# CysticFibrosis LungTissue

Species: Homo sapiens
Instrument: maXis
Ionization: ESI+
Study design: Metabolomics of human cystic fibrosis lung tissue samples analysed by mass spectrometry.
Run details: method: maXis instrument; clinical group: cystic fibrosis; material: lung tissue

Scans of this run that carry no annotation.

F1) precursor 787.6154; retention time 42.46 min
strong (>30%): 184.0742
medium (5-30%): 185.0748 314.0725 462.2287 504.2477 578.5063 603.5372 604.5339 783.5555 784.5809 785.5880
weak (<5%): 784.7155 785.7356

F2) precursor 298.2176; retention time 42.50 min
strong (>30%): 298.2167
medium (5-30%): 140.9201 158.9300 172.0762 173.0880 184.0760 185.0859 194.9047 212.9161 214.9211 232.9273 247.8985 250.9325 254.9232 257.2466 258.9272 262.9324 266.1725 266.9548 268.9009 269.1201 276.9411 278.9324 290.1596
weak (<5%): 170.9260 213.0734

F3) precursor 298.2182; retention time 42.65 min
strong (>30%): 298.2181
medium (5-30%): 140.9142 159.0681 172.0748 180.9548 184.0740 185.0849 194.9058 212.9162 214.9284 232.9269 247.1596 248.9351 250.9408 260.2306 262.0412 272.8791 291.9304
weak (<5%): 186.0908 230.9318 252.9141 270.9139 276.9384 280.8949

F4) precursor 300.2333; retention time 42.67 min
strong (>30%): 300.2328
medium (5-30%): 159.0679 172.0755 298.2166
weak (<5%): 84.9085 104.1084 132.0808 139.0406 160.0706 168.0791 173.0779 174.1023 180.9565 184.0717 185.0848 186.0902 194.9118 198.0925 203.1218 212.9214 230.9275 231.1255 240.0951 245.9050 248.9312 258.9337 270.1630 276.9271 281.1517 284.1130 290.1594

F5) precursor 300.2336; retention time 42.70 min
strong (>30%): 300.2329
medium (5-30%): 159.0682 172.0770 298.2159
weak (<5%): 104.1080 112.9947 124.9953 146.0597 148.0334 149.0343 158.0075 160.0744 161.0762 162.9476 173.0798 174.8796 176.9019 184.0733 185.0828 186.0952 188.1033 192.9514 194.9077 210.9682 212.9189 214.1315 230.9328 242.1252 242.1482 244.8957 262.9026 264.9148 280.7179 281.1617 290.1721 291.1599

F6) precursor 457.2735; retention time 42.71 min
strong (>30%): 176.9907 413.2369 413.7440 417.2374
medium (5-30%): 120.9691 177.9957 195.0052 210.9755 250.2480 280.1385 284.2871 284.3184 313.2032 337.2052 337.2837 349.1230 353.2222 364.9647 368.1272 382.4697 386.7547 399.2283 412.2628 415.2788 418.2260 418.2622 421.7668 433.2068 433.8366 435.7427

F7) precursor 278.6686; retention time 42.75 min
strong (>30%): 104.1048 112.9887 136.9309 158.0517 162.9451 172.9515 180.9519 184.0747 192.9562 238.7955 240.0959 261.1513 272.1461
medium (5-30%): 118.9214 130.9949 139.0324 154.9416 175.9512 192.1137 210.9722 211.9917 217.9410 224.0709 230.9322 232.9319 248.1246 257.1400

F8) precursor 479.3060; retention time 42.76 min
strong (>30%): 104.1065 184.0747 339.2780 457.7771 479.2993
medium (5-30%): 124.9989 166.0595 216.9911 340.2959 343.1988 416.9065 421.2225 432.8536 438.2722 455.9257 458.2789 465.5616 465.7632 476.3343 476.7542 477.2579

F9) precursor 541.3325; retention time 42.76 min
strong (>30%): 104.1076 485.2610
medium (5-30%): 104.1316 146.9819 184.0744 185.0617 249.8738 337.2554 339.2809 340.2867 383.8549 393.0238 405.2452 441.2462 463.2180 486.2676 488.2587 498.2264 501.0979 507.4929 510.0283 518.2708 518.7762 518.9823

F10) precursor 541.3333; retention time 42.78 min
strong (>30%): 339.2917 485.2596 541.3286
medium (5-30%): 104.1066 105.1132 162.9434 163.0158 264.2641 312.8429 321.2202 322.0837 329.8761 340.2380 340.2944 378.3779 408.8403 414.0448 436.2107 457.2036 483.1783 486.2658 486.4803 487.7484 498.5042 500.2580 508.0139 518.7791 519.0136 521.7149

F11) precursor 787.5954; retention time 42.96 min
strong (>30%): 184.0734
medium (5-30%): 104.1071 146.9845 185.0774 603.5250 605.5687 783.5482 784.5828 785.5889 787.6050
weak (<5%): 125.0016 462.2473 604.5494 725.5209 729.6664

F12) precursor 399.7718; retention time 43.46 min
strong (>30%): 163.0168 321.2118 339.2228
medium (5-30%): 109.1078 123.0616 125.0000 162.9444 176.8944 184.0738 240.1036 258.0388 281.1654 283.2662 290.8993 295.1953 296.1975 312.7598 313.2033 320.9809 322.2062 331.2159 336.8812 337.2050 340.2206 341.1663 341.2322 357.2320 358.2448 359.8817 367.1945 368.2863 368.7996 373.1573 379.7747 399.7716

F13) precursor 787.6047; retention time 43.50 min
strong (>30%): 184.0731
medium (5-30%): 124.9985 185.0748 186.0749 444.2218 604.5674 605.5506 682.4525 743.2162 783.5842 784.5930 785.5991
weak (<5%): 146.9824 462.2259 463.2391 600.4857 604.5247

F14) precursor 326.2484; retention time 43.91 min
strong (>30%): 172.0760 326.2487
medium (5-30%): 159.0656 160.0732 173.0836 184.0755 185.0836 186.0938 198.0911 212.1075 324.2322
weak (<5%): 140.9718 159.0943 197.0752 199.0978 200.1069 210.0900 255.1525 257.1813 271.1040 291.9099 303.7223

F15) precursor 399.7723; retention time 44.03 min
strong (>30%): 321.2115 331.2171 339.2201
medium (5-30%): 137.0027 150.1263 163.0173 171.0311 176.0756 180.9629 193.1295 198.9650 227.1142 233.1401 242.0514 293.1790 295.1991 313.2061 314.2029 319.1931 322.2112 330.8834 332.2222 337.2032 338.8728 340.2260 341.7776 343.1983 357.2289 359.2811 367.2008 372.7694 379.7668 387.7777 388.2857 389.2618 399.7712

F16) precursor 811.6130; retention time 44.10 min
strong (>30%): 184.0731
medium (5-30%): 185.0755 603.5545 604.5386 625.5093 627.4948 628.5411 751.5114 762.5082 766.5046 807.6825 808.5837 809.5541 809.6186

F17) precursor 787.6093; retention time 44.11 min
strong (>30%): 184.0742 185.0784 784.5775
medium (5-30%): 124.9988 164.0223 233.1884 264.2714 339.2935 348.1210 414.9810 445.2055 542.4861 579.5374 603.5251 604.5314 605.5589 724.5237 766.6886 783.5798 785.4967 785.5838 787.6001
weak (<5%): 146.9783 441.2257 444.2260 478.3188 606.5701 784.4935

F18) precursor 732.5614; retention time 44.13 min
strong (>30%): 184.0737
medium (5-30%): 98.9803 356.0742 374.9676 485.2060 556.7354 597.4789 732.5643
weak (<5%): 185.0827 729.5596

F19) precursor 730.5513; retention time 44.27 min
strong (>30%): 184.0722
medium (5-30%): 337.2748 587.5383 681.9514 727.5591 728.5569
weak (<5%): 392.2878

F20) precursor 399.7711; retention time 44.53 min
strong (>30%): 321.2129 322.2054 331.2151 339.2234 340.2254
medium (5-30%): 124.9977 150.0507 163.0146 163.9453 173.1304 181.0318 188.9989 231.1284 240.9450 272.9254 295.1920 301.9132 313.2033 314.1947 319.1841 329.9004 329.9543 333.2415 337.2069 338.2128 339.2715 341.2395 357.2297 358.2442 359.2817 359.7681 379.7699 380.2598 381.1646 387.3103 397.7880

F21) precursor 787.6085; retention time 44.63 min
strong (>30%): 184.0738 784.5795
medium (5-30%): 146.9810 599.4877 604.5267 605.5450 606.5406 606.5767 783.5774 785.5302 785.5933
weak (<5%): 124.9955 127.0040 185.0759 264.2642 444.2129 478.3212 502.3172 603.5420 612.4175 664.4680 726.5967 771.6428 785.0757 785.7120

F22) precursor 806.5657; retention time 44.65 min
strong (>30%): 184.0740
medium (5-30%): 120.9655 146.9776 185.0758 502.3176 623.4870 625.5026 625.5667 763.4862 804.5761 806.5731
weak (<5%): 731.4430 762.4409 763.4319 803.5267

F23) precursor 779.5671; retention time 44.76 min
strong (>30%): 146.9815 184.0728
medium (5-30%): 104.1092 361.2811 478.3148 504.3547 577.5179 578.5176 599.5058 600.5015 655.2058 721.4705 723.4935 724.5019 725.5697

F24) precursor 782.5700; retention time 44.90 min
strong (>30%): 184.0753
medium (5-30%): 146.9817 782.5603
weak (<5%): 125.0005 185.0769 577.5192 578.5121 599.5005 600.5021 601.5052 723.4935

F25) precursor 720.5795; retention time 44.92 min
strong (>30%): 184.0752
medium (5-30%): 98.1064 117.0707 124.9961 135.1164 149.1349 183.1759 185.0725 240.0998 266.2903 361.2713 364.2554 420.3084 433.7658 484.4833 540.4717 541.4629 542.4927 556.9508 568.6524 583.5017 590.7088 666.4896 669.6976
weak (<5%): 107.0848 269.2259 280.2704 339.2230 362.2767 500.4855 502.5001 660.6975 664.4629 718.5751

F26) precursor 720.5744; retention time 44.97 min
strong (>30%): 184.0734
medium (5-30%): 105.0647 121.0982 125.0001 133.1014 185.0755 266.2811 279.2701 280.2672 361.2757 364.2680 540.4681 542.4810 583.5266 718.5775 720.5835
weak (<5%): 104.1041 119.0862 120.9594 166.0568 189.1310 203.1727 339.2178 362.2828 468.6502 502.4987 542.7886 588.7631 618.7319 664.4523 666.4963

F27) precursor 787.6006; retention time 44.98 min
strong (>30%): 184.0731
medium (5-30%): 146.9825 185.0787 783.5637 784.5896 785.5894 787.5944
weak (<5%): 179.1803 444.2149 462.2238 540.4458 600.5079 604.5234 605.5359 606.5480 609.9493 611.1770 664.4583 724.5118 750.6995

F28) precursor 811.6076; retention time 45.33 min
strong (>30%): 184.0754
medium (5-30%): 146.9813 166.0955 185.0752 262.0541 628.5451 646.3307 808.4946 808.5870 809.5907
weak (<5%): 124.9963 208.0011 341.3068 605.5225 742.5827 763.4839 807.5596 811.6078

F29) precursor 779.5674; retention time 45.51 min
strong (>30%): 146.9819 184.0735
medium (5-30%): 104.1059 124.9987 131.0900 185.0786 351.6537 478.3346 504.3498 510.3150 577.5195 599.4983 600.5204 723.4983 724.4839 756.5544 761.6213 771.4564 771.9962 775.6075 776.5366

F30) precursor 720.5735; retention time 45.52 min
strong (>30%): 184.0737
medium (5-30%): 185.0744 185.1309 266.2844 361.2741 542.4906 583.4861 718.5502 720.5835
weak (<5%): 97.0622 121.1150 123.0751 129.0519 131.0860 135.1134 137.1357 145.1024 146.9812 147.1184 159.1143 186.0787 203.1801 256.1287 362.2949 364.2645 365.2622 425.7743 450.2970 484.2640 540.4949 576.5013 669.1834

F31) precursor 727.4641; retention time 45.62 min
strong (>30%): 184.0740 727.4599
medium (5-30%): 107.0871 125.0011 157.0984 279.2605 337.2715 361.2737 362.2717 364.2593 542.4911 543.5009 667.4850 724.5281 725.5504
weak (<5%): 109.1005 119.0869 121.1033 123.1222 133.1138 186.0746 266.2888 269.2175 363.2936 365.2683 478.4025 550.7703 575.0091 583.5104 618.7808 660.6682 666.4745 683.3006 723.4459 723.4926 724.4559

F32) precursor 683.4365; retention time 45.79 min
strong (>30%): 683.4341
medium (5-30%): 244.1339 546.3657
weak (<5%): 680.4402

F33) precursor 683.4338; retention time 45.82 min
strong (>30%): 683.4360
medium (5-30%): 434.1144 547.5934 552.2510 679.9316

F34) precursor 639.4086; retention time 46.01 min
strong (>30%): 639.4027
weak (<5%): 121.0135 137.0052 170.0923 307.1584 322.8700 482.7800 528.8455 545.6816 554.3227 607.7026 635.8923

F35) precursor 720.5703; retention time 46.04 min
strong (>30%): 184.0739
medium (5-30%): 185.0732 361.2736 364.2621 583.5148
weak (<5%): 91.0573 97.0629 105.0661 108.0903 109.1019 119.0863 121.1010 131.0837 133.0954 135.1345 136.0930 145.1022 157.0994 163.1495 177.1627 180.0348 186.0738 203.1778 219.2109 266.2809 279.2656 280.2704 340.3047 365.2663 420.3235 482.3680 520.7917 584.5079 696.3469 716.5004 718.5728

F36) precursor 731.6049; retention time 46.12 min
strong (>30%): 184.0739
medium (5-30%): 185.0752
weak (<5%): 731.5950

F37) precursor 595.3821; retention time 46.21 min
strong (>30%): 595.3817
medium (5-30%): 135.0097 169.0864 331.1650 410.2678 465.2213 466.2442 509.2739 526.2872 576.3356
weak (<5%): 465.3104 484.8017 510.2647 527.3007

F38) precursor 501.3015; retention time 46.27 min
strong (>30%): 195.0034 341.3058 461.2612 501.3054
medium (5-30%): 120.9662 179.0501 322.8633 340.2438 342.2999 391.8499 420.8193 436.8743 438.8362 442.8185 443.2444 444.2509 461.3417 462.2635 467.3089 477.2296

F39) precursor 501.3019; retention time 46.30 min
strong (>30%): 341.3017 443.2528 461.2618
medium (5-30%): 120.9661 145.9950 176.9924 195.0039 342.2968 363.2990 381.2964 382.3073 390.8509 391.8560 421.8397 444.2634 461.3343 462.2646 470.7764 478.3334 482.3227

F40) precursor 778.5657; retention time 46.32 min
strong (>30%): 146.9825 184.0731
medium (5-30%): 125.0041 133.1017 165.1586 361.2621 362.2832 388.2994 526.2806 577.5144 578.3994 578.5134 599.4864 599.5175 600.5013 635.5394 637.5566 696.6437 723.5005 754.5467 756.5505 774.5773 775.5038 776.5346
